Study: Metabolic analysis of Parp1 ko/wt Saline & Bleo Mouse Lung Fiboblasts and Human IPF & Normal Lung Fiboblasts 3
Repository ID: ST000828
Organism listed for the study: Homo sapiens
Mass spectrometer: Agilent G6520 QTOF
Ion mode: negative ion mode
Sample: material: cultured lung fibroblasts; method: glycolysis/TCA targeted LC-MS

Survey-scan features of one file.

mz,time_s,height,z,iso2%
299.001,1253,5.9e2,-,-
241.214,1253,5.8e2,-,-
882.022,1253,5.7e2,-,-
299.005,1255,5.6e2,-,-
330.912,1258,1.2e3,-,-
241.218,1258,7.4e2,-,-
983.999,1259,1.1e3,-,-
487.285,1259,9.8e2,-,-
172.828,1259,8.6e2,-,-
284.844,1260,6.4e2,-,-
235.177,1260,5.8e2,-,-
171.101,1261,6.9e2,-,-
982.401,1261,5.6e2,-,-
755.982,1262,8.5e2,-,-
332.911,1262,6.0e2,-,-
193.053,1263,9.3e2,-,-
171.136,1263,6.7e2,-,-
136.864,1263,6.7e2,-,-
168.912,1264,8.5e2,-,-
223.017,1264,7.2e2,-,-
194.946,1265,7.3e2,-,-
156.944,1266,8.5e2,-,-
382.550,1267,6.6e2,-,-
257.817,1267,6.0e2,-,-
310.898,1268,6.7e2,-,-
382.544,1268,5.8e2,-,-
959.990,1269,1.6e3,-,-
426.019,1269,9.8e2,-,-
248.042,1269,8.4e2,-,-
345.090,1269,5.6e2,-,-
371.537,1270,1.3e3,-,-
241.215,1270,8.7e2,-,-
257.924,1271,8.4e2,-,-
744.080,1272,1.3e3,1,-
325.017,1272,8.4e2,-,-
332.914,1272,7.8e2,-,-
121.030,1272,7.3e2,-,-
143.104,1272,6.9e2,-,-
489.277,1272,5.8e2,-,-
234.921,1273,9.5e2,-,-
306.855,1273,6.7e2,-,-
470.255,1274,7.7e2,-,-
320.066,1274,6.0e2,-,-
94.980,1275,8.4e2,-,-
364.885,1275,6.3e2,-,-
882.023,1275,5.6e2,-,-
192.955,1276,1.3e3,-,-
152.938,1276,8.6e2,-,-
219.844,1276,6.9e2,-,-
116.969,1278,1.0e3,-,-
176.044,1278,9.8e2,-,-
263.050,1278,6.1e2,-,-
208.074,1278,5.7e2,-,-
856.970,1279,6.4e2,-,-
281.248,1279,6.3e2,-,-
1010.024,1279,5.7e2,-,-
270.934,1280,8.8e2,-,-
192.901,1281,9.1e2,-,-
513.294,1281,6.4e2,-,-
241.218,1281,5.8e2,-,-
177.040,1283,5.8e2,-,-
261.057,1284,1.4e3,-,-
314.905,1284,6.0e2,-,-
171.135,1284,5.7e2,-,-
958.244,1285,6.0e2,-,-
227.200,1287,7.6e2,-,-
233.922,1288,1.3e3,-,-
755.978,1288,9.3e2,-,-
978.972,1288,6.4e2,-,-
230.915,1288,6.3e2,-,-
176.043,1289,9.8e2,-,-
214.912,1289,7.3e2,-,-
284.270,1289,7.0e2,-,-
503.956,1290,9.5e2,-,-
288.907,1291,1.6e3,-,-
134.893,1291,1.0e3,-,-
299.002,1291,6.3e2,-,-
287.909,1292,7.9e2,-,-
176.982,1292,7.0e2,-,-
1010.024,1292,5.8e2,-,-
134.864,1293,9.2e2,-,-
248.886,1293,7.9e2,-,-
581.956,1293,6.5e2,-,-
274.049,1294,9.2e2,-,-
856.975,1294,7.7e2,-,-
248.042,1297,9.1e2,-,-
108.900,1297,5.9e2,-,-
959.977,1300,1.3e3,-,-
433.293,1300,5.6e2,-,-
281.249,1302,6.3e2,-,-
235.180,1302,6.1e2,-,-
250.976,1302,5.9e2,-,-
115.077,1303,6.1e2,-,-
134.891,1304,1.0e3,-,-
248.883,1304,7.9e2,-,-
274.054,1304,7.8e2,-,-
114.925,1304,6.3e2,-,-
542.896,1305,1.2e3,-,-
234.921,1305,1.0e3,-,-
192.903,1305,8.4e2,-,-
403.998,1306,9.1e2,-,-
522.916,1307,1.0e3,-,-
440.949,1307,1.0e3,-,-
542.900,1309,1.6e3,-,-
330.913,1309,1.6e3,-,-
230.915,1309,6.1e2,-,-
780.026,1310,1.5e3,-,-
261.057,1311,1.6e3,-,-
984.004,1311,1.4e3,-,-
968.001,1311,1.1e3,-,-
521.918,1311,1.0e3,-,-
223.018,1311,8.7e2,-,-
1005.969,1311,8.3e2,-,-
384.982,1311,7.7e2,-,-
978.974,1311,6.9e2,-,-
868.003,1311,5.6e2,-,-
285.099,1312,1.1e3,-,-
115.075,1314,8.5e2,-,-
171.101,1314,7.7e2,-,-
320.061,1315,9.6e2,-,-
582.894,1316,7.5e2,-,-
603.910,1317,1.1e3,-,-
657.828,1317,7.2e2,-,-
177.036,1317,6.4e2,-,-
171.135,1318,8.2e2,-,-
310.900,1318,6.4e2,-,-
294.991,1319,9.8e2,-,-
229.011,1319,9.2e2,-,-
909.056,1319,6.9e2,-,-
601.898,1319,5.7e2,-,-
299.006,1319,5.6e2,-,-
547.942,1320,1.5e3,1,-
1012.981,1320,1.0e3,-,-
617.874,1320,9.6e2,-,-
294.993,1320,8.8e2,-,-
487.284,1320,7.6e2,-,-
134.046,1320,5.6e2,-,-
448.002,1321,1.1e3,-,-
259.919,1321,7.4e2,-,-
292.890,1322,1.2e3,-,-
272.883,1322,8.3e2,-,-
372.970,1322,7.9e2,-,-
235.181,1322,6.2e2,-,-
248.888,1322,5.6e2,-,-
408.009,1323,1.0e3,-,-
639.857,1323,6.2e2,-,-
516.019,1324,1.3e3,-,-
583.902,1324,8.0e2,-,-
508.996,1324,6.8e2,-,-
1034.983,1324,6.4e2,-,-
396.863,1324,5.9e2,-,-
619.871,1324,5.9e2,-,-
156.989,1325,1.4e3,-,-
655.829,1325,7.9e2,-,-
989.009,1325,6.1e2,-,-
346.054,1325,5.9e2,-,-
230.913,1325,5.7e2,-,-
305.021,1326,6.0e2,-,-
248.971,1327,1.4e3,-,-
256.237,1327,1.1e3,-,-
143.106,1327,7.1e2,-,-
693.968,1328,6.9e2,-,-
121.030,1329,8.1e2,-,-
234.920,1330,9.8e2,-,-
755.983,1330,9.2e2,-,-
229.012,1331,6.2e2,-,-
310.896,1331,6.1e2,-,-
168.912,1332,8.4e2,-,-
292.892,1333,9.2e2,-,-
241.219,1333,5.6e2,-,-
331.912,1334,5.7e2,-,-
959.979,1335,1.2e3,-,-
116.968,1335,1.1e3,-,-
192.956,1335,1.0e3,-,-
287.912,1335,7.0e2,-,-
156.946,1335,6.1e2,-,-
227.201,1335,5.9e2,-,-
284.267,1336,7.4e2,-,-
487.278,1336,6.6e2,-,-
364.885,1336,6.4e2,-,-
223.019,1336,6.0e2,-,-
132.937,1337,1.0e3,-,-
755.982,1337,9.9e2,-,-
208.070,1337,7.3e2,-,-
856.981,1337,5.9e2,-,-
155.946,1338,1.4e3,-,-
193.053,1338,8.5e2,-,-
274.049,1338,8.3e2,-,-
984.003,1339,1.1e3,-,-
857.970,1339,9.1e2,-,-
270.882,1339,6.4e2,-,-
299.001,1339,5.6e2,-,-
233.924,1340,1.2e3,-,-
1063.027,1340,8.6e2,-,-
292.888,1340,8.4e2,-,-
939.997,1340,6.1e2,-,-
132.939,1342,1.3e3,-,-
246.889,1343,1.2e3,-,-
168.912,1343,7.2e2,-,-
287.908,1343,7.0e2,-,-
